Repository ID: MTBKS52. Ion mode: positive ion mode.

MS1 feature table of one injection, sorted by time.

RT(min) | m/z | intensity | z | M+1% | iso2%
15.15 | 567.562 | 2.4e1 | - | - | -
15.15 | 284.903 | 2.3e1 | - | - | -
15.15 | 710.656 | 1.8e1 | - | - | -
15.15 | 580.557 | 6.4e1 | - | - | -
15.15 | 608.589 | 6.0e1 | - | - | -
15.15 | 507.258 | 4.5e1 | - | - | -
15.15 | 518.461 | 3.5e1 | - | - | -
15.15 | 561.502 | 3.1e1 | - | - | -
15.15 | 493.439 | 2.1e1 | - | - | -
15.15 | 143.067 | 1.4e1 | - | - | -
15.15 | 178.981 | 1.2e1 | - | - | -
15.15 | 687.645 | 1.2e1 | - | - | -
15.16 | 482.458 | 5.1e1 | 1 | 46 | -
15.16 | 568.565 | 5.0e1 | - | - | -
15.16 | 660.630 | 4.2e1 | - | - | -
15.16 | 484.478 | 3.4e1 | - | - | -
15.16 | 607.571 | 3.3e1 | - | - | -
15.16 | 666.671 | 2.4e1 | - | - | -
15.16 | 413.272 | 2.2e1 | - | - | -
15.17 | 551.525 | 3.9e1 | - | - | -
15.17 | 598.595 | 3.2e1 | - | - | -
15.17 | 513.498 | 2.3e1 | - | - | -
15.18 | 506.455 | 4.8e1 | - | - | -
15.18 | 470.462 | 3.4e1 | - | - | -
15.18 | 110.016 | 3.2e1 | - | - | -
15.18 | 575.508 | 3.2e1 | - | - | -
15.18 | 224.981 | 2.0e1 | - | - | -
15.18 | 673.620 | 1.9e1 | - | - | -
15.19 | 223.985 | 7.3e1 | 1 | 25 | -
15.19 | 494.456 | 5.9e1 | 1 | 38 | -
15.19 | 636.616 | 5.3e1 | - | - | -
15.19 | 635.610 | 2.7e1 | - | - | -
15.19 | 686.640 | 2.6e1 | - | - | -
15.19 | 467.433 | 1.6e1 | - | - | -
15.20 | 538.522 | 7.7e1 | - | - | -
15.20 | 100.009 | 6.7e1 | - | - | -
15.20 | 142.987 | 4.9e1 | - | - | -
15.20 | 648.624 | 4.8e1 | - | - | -
15.20 | 600.538 | 3.4e1 | - | - | -
15.20 | 614.543 | 3.4e1 | - | - | -
15.20 | 518.452 | 3.2e1 | - | - | -
15.20 | 661.627 | 2.3e1 | - | - | -
15.20 | 101.505 | 3.9e1 | - | - | -
15.20 | 492.443 | 3.9e1 | - | - | -
15.20 | 369.283 | 3.7e1 | - | - | -
15.20 | 577.533 | 3.4e1 | - | - | -
15.20 | 672.623 | 3.1e1 | - | - | -
15.20 | 114.013 | 3.0e1 | - | - | -
15.20 | 453.770 | 2.6e1 | - | - | -
15.20 | 573.505 | 2.0e1 | - | - | -
15.20 | 302.889 | 1.2e1 | - | - | -
15.21 | 548.500 | 7.8e1 | - | - | -
15.21 | 564.533 | 7.6e1 | - | - | -
15.21 | 590.546 | 7.2e1 | - | - | -
15.21 | 579.547 | 5.1e1 | - | - | -
15.21 | 512.506 | 5.1e1 | - | - | -
15.21 | 617.555 | 2.4e1 | - | - | -
15.21 | 100.952 | 2.2e1 | - | - | -
15.21 | 125.971 | 1.4e1 | - | - | -
15.22 | 620.595 | 6.1e1 | - | - | -
15.22 | 618.578 | 5.4e1 | 1 | 50 | -
15.22 | 605.565 | 3.7e1 | - | - | -
15.22 | 245.875 | 2.6e1 | - | - | -
15.22 | 113.961 | 2.1e1 | - | - | -
15.22 | 675.631 | 1.8e1 | - | - | -
15.23 | 505.251 | 4.8e1 | - | - | -
15.23 | 596.584 | 4.8e1 | 1 | 59 | -
15.23 | 532.468 | 4.8e1 | - | - | -
15.23 | 537.501 | 4.3e1 | - | - | -
15.23 | 470.453 | 4.1e1 | - | - | -
15.23 | 569.569 | 2.7e1 | - | - | -
15.24 | 243.880 | 6.3e1 | - | - | -
15.24 | 662.641 | 4.1e1 | - | - | -
15.24 | 635.623 | 3.6e1 | - | - | -
15.24 | 500.495 | 3.1e1 | - | - | -
15.24 | 438.391 | 1.6e1 | - | - | -
15.24 | 545.473 | 1.4e1 | - | - | -
15.24 | 440.408 | 1.3e1 | - | - | -
15.25 | 506.462 | 5.3e1 | - | - | -
15.25 | 664.644 | 4.6e1 | - | - | -
15.25 | 572.506 | 2.9e1 | - | - | -
15.25 | 528.534 | 2.9e1 | - | - | -
15.25 | 521.486 | 2.5e1 | - | - | -
15.26 | 610.602 | 5.6e1 | - | - | -
15.26 | 165.986 | 4.6e1 | - | - | -
15.26 | 551.516 | 4.1e1 | - | - | -
15.26 | 468.442 | 3.2e1 | - | - | -
15.26 | 465.247 | 1.9e1 | - | - | -
15.26 | 730.684 | 1.5e1 | - | - | -
15.26 | 594.576 | 7.0e1 | - | - | -
15.26 | 223.983 | 6.5e1 | 1 | 20 | -
15.26 | 582.570 | 6.0e1 | - | - | -
15.26 | 505.242 | 5.5e1 | - | - | -
15.26 | 471.318 | 4.6e1 | - | - | -
15.26 | 138.972 | 4.2e1 | - | - | -
15.26 | 591.547 | 3.9e1 | - | - | -
15.26 | 558.492 | 3.5e1 | - | - | -
15.26 | 553.535 | 3.4e1 | - | - | -
15.26 | 656.601 | 3.1e1 | - | - | -
15.26 | 561.494 | 2.9e1 | - | - | -
15.26 | 744.706 | 1.3e1 | - | - | -
15.27 | 532.476 | 4.8e1 | 1 | 48 | -
15.27 | 614.537 | 3.4e1 | - | - | -
15.27 | 607.584 | 3.4e1 | - | - | -
15.27 | 600.531 | 3.3e1 | - | - | -
15.27 | 615.547 | 3.0e1 | - | - | -
15.27 | 687.647 | 1.6e1 | - | - | -
15.27 | 443.321 | 1.6e1 | - | - | -
15.28 | 672.632 | 4.3e1 | - | - | -
15.28 | 567.552 | 4.2e1 | - | - | -
15.28 | 525.510 | 3.9e1 | - | - | -
15.28 | 595.587 | 3.8e1 | - | - | -
15.28 | 137.959 | 2.0e1 | - | - | -
15.28 | 541.183 | 1.4e1 | - | - | -
15.28 | 613.531 | 1.2e1 | - | - | -
15.29 | 646.607 | 5.5e1 | - | - | -
15.29 | 602.542 | 4.7e1 | - | - | -
15.29 | 559.486 | 2.2e1 | - | - | -
15.29 | 653.655 | 1.8e1 | - | - | -
15.30 | 520.472 | 6.3e1 | - | - | -
15.30 | 494.465 | 6.2e1 | - | - | -
15.30 | 664.652 | 4.4e1 | - | - | -
15.30 | 628.564 | 4.1e1 | - | - | -
15.30 | 635.607 | 3.8e1 | - | - | -
15.30 | 555.547 | 3.7e1 | - | - | -
15.30 | 509.473 | 3.4e1 | - | - | -
15.30 | 544.469 | 3.1e1 | - | - | -
15.30 | 493.440 | 1.5e1 | - | - | -
15.30 | 485.482 | 1.5e1 | - | - | -
15.30 | 756.702 | 1.2e1 | - | - | -
15.31 | 590.551 | 6.8e1 | - | - | -
15.31 | 636.613 | 5.7e1 | - | - | -
15.31 | 427.289 | 5.0e1 | - | - | -
15.31 | 507.252 | 3.9e1 | - | - | -
15.31 | 649.634 | 3.4e1 | - | - | -
15.31 | 669.593 | 1.8e1 | - | - | -
15.31 | 156.987 | 1.8e1 | - | - | -
15.31 | 302.886 | 1.4e1 | - | - | -
15.31 | 744.727 | 1.4e1 | - | - | -
15.31 | 616.570 | 4.5e1 | - | - | -
15.31 | 621.592 | 3.5e1 | - | - | -
15.31 | 651.648 | 2.5e1 | - | - | -
15.31 | 495.457 | 2.1e1 | - | - | -
15.31 | 101.966 | 1.8e1 | - | - | -
15.31 | 102.503 | 1.2e1 | - | - | -
15.32 | 512.500 | 5.1e1 | - | - | -
15.32 | 537.517 | 4.9e1 | - | - | -
15.32 | 142.985 | 4.3e1 | - | - | -
15.32 | 658.601 | 3.9e1 | - | - | -
15.32 | 688.664 | 3.2e1 | - | - | -
15.32 | 100.957 | 2.7e1 | - | - | -
15.32 | 507.461 | 2.6e1 | - | - | -
15.32 | 593.273 | 2.3e1 | - | - | -
15.32 | 497.472 | 2.3e1 | - | - | -
15.32 | 531.452 | 1.9e1 | - | - | -
15.32 | 453.778 | 1.7e1 | - | - | -
15.32 | 719.706 | 1.3e1 | - | - | -
15.32 | 527.210 | 1.3e1 | - | - | -
15.33 | 560.511 | 5.7e1 | - | - | -
15.33 | 601.538 | 2.9e1 | - | - | -
15.33 | 626.646 | 1.9e1 | - | - | -
15.33 | 505.438 | 1.7e1 | - | - | -
15.34 | 560.504 | 6.8e1 | - | - | -
15.34 | 508.468 | 6.1e1 | - | - | -
15.34 | 672.615 | 4.1e1 | - | - | -
15.34 | 157.081 | 3.0e1 | - | - | -
15.34 | 146.974 | 2.8e1 | - | - | -
15.34 | 682.611 | 1.8e1 | - | - | -
15.34 | 167.986 | 1.7e1 | - | - | -
15.34 | 113.514 | 1.3e1 | - | - | -
15.34 | 506.240 | 1.3e1 | - | - | -
15.35 | 145.953 | 6.0e1 | - | - | -
15.35 | 582.574 | 5.1e1 | - | - | -
15.35 | 638.637 | 4.9e1 | - | - | -
15.35 | 662.641 | 4.5e1 | - | - | -
15.35 | 525.500 | 3.4e1 | - | - | -
15.35 | 661.628 | 3.2e1 | - | - | -
15.35 | 677.673 | 1.9e1 | - | - | -
15.35 | 710.641 | 1.3e1 | - | - | -
15.35 | 178.984 | 1.2e1 | - | - | -
15.36 | 622.612 | 6.5e1 | - | - | -
15.36 | 650.632 | 6.1e1 | - | - | -
15.36 | 574.519 | 6.1e1 | - | - | -
15.36 | 589.537 | 4.1e1 | - | - | -
15.36 | 572.498 | 3.9e1 | - | - | -
15.36 | 642.576 | 3.4e1 | - | - | -
15.36 | 635.624 | 2.9e1 | - | - | -
15.36 | 593.251 | 2.6e1 | - | - | -
15.36 | 712.654 | 2.3e1 | - | - | -
15.36 | 101.961 | 1.7e1 | - | - | -
15.36 | 557.454 | 1.6e1 | - | - | -
15.36 | 606.573 | 7.2e1 | - | - | -
15.36 | 498.484 | 4.9e1 | - | - | -
15.36 | 518.461 | 4.4e1 | - | - | -
15.36 | 605.570 | 3.6e1 | - | - | -
15.36 | 656.589 | 3.1e1 | - | - | -
15.36 | 466.413 | 3.1e1 | - | - | -
15.36 | 470.460 | 2.9e1 | - | - | -
15.36 | 573.513 | 2.5e1 | - | - | -
15.36 | 313.895 | 2.0e1 | - | - | -
15.36 | 256.903 | 1.7e1 | - | - | -
15.37 | 565.531 | 4.5e1 | - | - | -
15.37 | 678.674 | 3.9e1 | - | - | -
15.37 | 637.622 | 3.6e1 | - | - | -
15.37 | 165.989 | 3.4e1 | - | - | -
15.37 | 687.665 | 1.4e1 | - | - | -
15.38 | 482.465 | 5.1e1 | - | - | -
15.38 | 619.590 | 4.4e1 | - | - | -
15.38 | 611.602 | 4.2e1 | - | - | -
15.38 | 499.498 | 3.1e1 | - | - | -
15.38 | 680.687 | 2.1e1 | - | - | -
15.38 | 143.068 | 1.5e1 | - | - | -
15.39 | 591.558 | 4.7e1 | - | - | -
15.39 | 142.989 | 4.4e1 | - | - | -
15.39 | 575.511 | 4.0e1 | - | - | -
15.39 | 623.598 | 3.3e1 | - | - | -
15.39 | 670.615 | 2.6e1 | - | - | -
15.39 | 493.439 | 1.8e1 | - | - | -
15.39 | 443.322 | 1.4e1 | - | - | -
15.40 | 646.616 | 4.6e1 | - | - | -
15.40 | 523.485 | 4.6e1 | - | - | -
15.40 | 575.520 | 3.1e1 | - | - | -
15.40 | 651.636 | 3.0e1 | - | - | -
15.41 | 568.559 | 6.2e1 | - | - | -
15.41 | 616.564 | 5.7e1 | - | - | -
15.41 | 551.515 | 5.3e1 | - | - | -
15.41 | 518.452 | 3.7e1 | - | - | -
15.41 | 533.478 | 2.4e1 | - | - | -
15.41 | 545.473 | 1.8e1 | - | - | -
15.41 | 313.901 | 1.5e1 | - | - | -
15.41 | 186.143 | 1.3e1 | - | - | -
15.42 | 102.090 | 1.3e1 | - | - | -
15.42 | 496.473 | 6.0e1 | - | - | -
15.42 | 546.492 | 6.0e1 | 1 | 55 | -
15.42 | 520.465 | 6.0e1 | - | - | -
15.42 | 664.643 | 4.3e1 | - | - | -
15.42 | 617.558 | 3.5e1 | - | - | -
15.42 | 601.527 | 2.8e1 | - | - | -
15.42 | 684.627 | 2.4e1 | - | - | -
15.42 | 124.960 | 1.7e1 | - | - | -
15.43 | 610.594 | 6.2e1 | - | - | -
15.43 | 549.509 | 5.0e1 | - | - | -
15.43 | 577.537 | 4.9e1 | - | - | -
15.43 | 614.558 | 4.4e1 | - | - | -
15.43 | 570.583 | 3.3e1 | - | - | -
15.43 | 625.623 | 2.4e1 | - | - | -
15.43 | 453.773 | 2.3e1 | - | - | -
15.44 | 558.483 | 3.5e1 | - | - | -
15.44 | 597.576 | 3.1e1 | - | - | -
15.44 | 639.642 | 2.7e1 | - | - | -
15.44 | 158.957 | 2.2e1 | - | - | -
15.44 | 137.964 | 1.8e1 | - | - | -
15.44 | 485.480 | 1.6e1 | - | - | -
15.45 | 494.455 | 5.4e1 | - | - | -
15.45 | 692.681 | 3.4e1 | - | - | -
15.45 | 703.673 | 1.9e1 | - | - | -
15.45 | 571.488 | 1.4e1 | - | - | -
15.45 | 927.190 | 1.2e1 | - | - | -
15.46 | 644.594 | 5.1e1 | - | - | -
15.46 | 572.509 | 4.7e1 | - | - | -
15.46 | 563.520 | 4.6e1 | - | - | -
15.46 | 652.651 | 4.4e1 | - | - | -
15.46 | 561.498 | 4.2e1 | - | - | -
15.46 | 672.625 | 4.1e1 | - | - | -
15.46 | 569.567 | 4.0e1 | - | - | -
15.46 | 480.442 | 3.3e1 | - | - | -
15.46 | 527.220 | 1.6e1 | - | - | -
15.46 | 112.078 | 1.4e1 | - | - | -
15.46 | 102.504 | 1.2e1 | - | - | -
15.47 | 532.472 | 5.1e1 | - | - | -
15.47 | 507.257 | 3.6e1 | 1 | 43 | -
15.47 | 466.424 | 2.8e1 | - | - | -
15.47 | 663.648 | 2.6e1 | - | - | -
15.47 | 659.612 | 2.5e1 | - | - | -
15.47 | 673.638 | 2.5e1 | - | - | -
15.47 | 613.523 | 1.9e1 | - | - | -
15.47 | 486.485 | 1.9e1 | - | - | -
15.47 | 136.019 | 1.7e1 | - | - | -
15.47 | 102.085 | 1.4e1 | - | - | -
15.47 | 719.728 | 1.4e1 | - | - | -
15.47 | 137.957 | 1.3e1 | - | - | -
15.47 | 145.951 | 4.9e1 | - | - | -
15.47 | 595.580 | 4.8e1 | - | - | -
15.47 | 688.647 | 3.7e1 | - | - | -
15.47 | 165.986 | 3.6e1 | - | - | -
15.47 | 691.664 | 2.5e1 | - | - | -
15.47 | 464.400 | 1.6e1 | - | - | -
15.48 | 505.244 | 4.6e1 | - | - | -
15.48 | 678.673 | 4.2e1 | - | - | -
15.48 | 511.487 | 4.2e1 | - | - | -
15.48 | 581.571 | 4.0e1 | - | - | -
15.48 | 528.530 | 3.2e1 | - | - | -
15.48 | 507.455 | 2.6e1 | - | - | -
15.48 | 570.468 | 2.4e1 | - | - | -
15.48 | 456.443 | 2.3e1 | - | - | -
15.49 | 582.565 | 7.5e1 | - | - | -
15.49 | 383.270 | 5.4e1 | - | - | -
15.49 | 676.641 | 4.3e1 | - | - | -
15.49 | 693.678 | 2.7e1 | - | - | -
15.49 | 157.082 | 2.6e1 | - | - | -
15.49 | 103.956 | 2.5e1 | - | - | -
15.49 | 481.447 | 1.6e1 | - | - | -
15.50 | 610.601 | 6.8e1 | - | - | -
15.50 | 546.487 | 6.3e1 | - | - | -
15.50 | 553.533 | 5.8e1 | - | - | -
15.50 | 630.583 | 5.2e1 | - | - | -
15.50 | 629.564 | 3.1e1 | - | - | -
15.50 | 492.435 | 2.9e1 | - | - | -
15.50 | 478.427 | 2.8e1 | - | - | -
15.50 | 110.015 | 2.6e1 | - | - | -
15.50 | 571.474 | 2.2e1 | - | - | -
15.50 | 117.957 | 2.1e1 | - | - | -
15.50 | 684.618 | 2.1e1 | - | - | -
15.50 | 464.411 | 1.8e1 | - | - | -
15.50 | 113.964 | 1.2e1 | - | - | -
15.51 | 623.609 | 4.7e1 | - | - | -
15.51 | 484.471 | 4.6e1 | - | - | -
15.51 | 535.486 | 4.3e1 | - | - | -
15.51 | 659.603 | 3.7e1 | - | - | -
15.51 | 611.612 | 3.3e1 | - | - | -
15.51 | 679.665 | 3.0e1 | - | - | -
15.51 | 643.580 | 2.5e1 | - | - | -
15.52 | 508.470 | 6.8e1 | - | - | -
15.52 | 662.631 | 6.2e1 | 1 | 59 | -
15.52 | 586.523 | 4.5e1 | - | - | -
15.52 | 145.955 | 3.9e1 | - | - | -
15.52 | 521.475 | 2.9e1 | - | - | -
15.52 | 226.941 | 2.9e1 | - | - | -
15.52 | 714.663 | 2.8e1 | - | - | -
15.52 | 355.277 | 1.5e1 | - | - | -
15.52 | 746.741 | 1.4e1 | - | - | -
15.53 | 700.663 | 3.1e1 | - | - | -
15.53 | 496.471 | 6.4e1 | - | - | -
15.53 | 542.543 | 4.1e1 | - | - | -
15.53 | 666.653 | 3.9e1 | - | - | -
15.53 | 625.616 | 3.7e1 | - | - | -
15.53 | 637.639 | 3.6e1 | - | - | -
15.53 | 487.362 | 1.7e1 | - | - | -
15.53 | 458.445 | 1.7e1 | - | - | -
15.54 | 635.613 | 4.7e1 | - | - | -
15.54 | 223.980 | 4.4e1 | - | - | -
15.54 | 544.468 | 3.2e1 | - | - | -
15.54 | 528.537 | 3.2e1 | - | - | -
15.54 | 573.495 | 3.0e1 | - | - | -
15.54 | 442.433 | 1.5e1 | - | - | -
15.54 | 105.953 | 1.2e1 | - | - | -
15.55 | 498.498 | 6.3e1 | - | - | -
15.55 | 614.541 | 5.4e1 | - | - | -
15.55 | 145.954 | 5.3e1 | - | - | -
15.55 | 652.645 | 4.7e1 | - | - | -
15.55 | 702.669 | 3.3e1 | - | - | -
15.55 | 651.643 | 3.0e1 | - | - | -
15.55 | 673.623 | 2.7e1 | - | - | -
15.55 | 452.420 | 1.8e1 | - | - | -
15.55 | 710.647 | 1.7e1 | - | - | -
15.56 | 141.980 | 7.3e1 | - | - | -
15.56 | 621.602 | 5.0e1 | - | - | -
15.56 | 647.617 | 3.5e1 | - | - | -
15.56 | 629.582 | 2.8e1 | - | - | -
15.56 | 245.872 | 1.4e1 | - | - | -
15.56 | 571.591 | 1.2e1 | - | - | -
15.57 | 520.472 | 6.7e1 | - | - | -
15.57 | 567.549 | 6.2e1 | - | - | -
15.57 | 660.620 | 6.0e1 | - | - | -
15.57 | 577.532 | 5.2e1 | - | - | -
15.57 | 674.647 | 5.0e1 | - | - | -
15.57 | 570.570 | 4.3e1 | - | - | -
15.57 | 516.447 | 2.6e1 | - | - | -
15.57 | 530.452 | 2.5e1 | - | - | -
15.57 | 699.649 | 1.9e1 | - | - | -
15.58 | 560.504 | 6.6e1 | - | - | -
15.58 | 539.516 | 6.3e1 | - | - | -
15.58 | 623.602 | 4.7e1 | - | - | -
15.58 | 609.601 | 4.6e1 | - | - | -
15.58 | 670.610 | 3.3e1 | - | - | -
15.58 | 677.657 | 3.2e1 | - | - | -
15.58 | 457.324 | 2.6e1 | - | - | -
15.58 | 117.962 | 1.2e1 | - | - | -
15.58 | 650.626 | 6.5e1 | - | - | -
15.58 | 498.486 | 6.3e1 | - | - | -
15.58 | 600.528 | 4.8e1 | - | - | -
15.58 | 518.462 | 3.1e1 | - | - | -
15.58 | 497.474 | 2.7e1 | - | - | -
15.58 | 103.954 | 1.8e1 | - | - | -
15.58 | 102.087 | 1.4e1 | - | - | -
15.58 | 736.724 | 1.2e1 | - | - | -
15.59 | 186.979 | 5.0e1 | - | - | -
15.59 | 525.502 | 4.6e1 | - | - | -
15.59 | 642.577 | 4.6e1 | - | - | -
15.59 | 511.491 | 3.8e1 | - | - | -
15.59 | 665.648 | 3.4e1 | - | - | -
15.59 | 486.488 | 2.4e1 | - | - | -
15.59 | 559.488 | 2.4e1 | - | - | -
15.59 | 413.251 | 2.2e1 | - | - | -
15.60 | 577.536 | 6.7e1 | - | - | -
15.60 | 658.607 | 5.7e1 | - | - | -
15.60 | 468.443 | 3.7e1 | - | - | -
15.60 | 158.959 | 2.5e1 | - | - | -
15.61 | 660.626 | 6.0e1 | - | - | -
15.61 | 482.463 | 5.1e1 | - | - | -
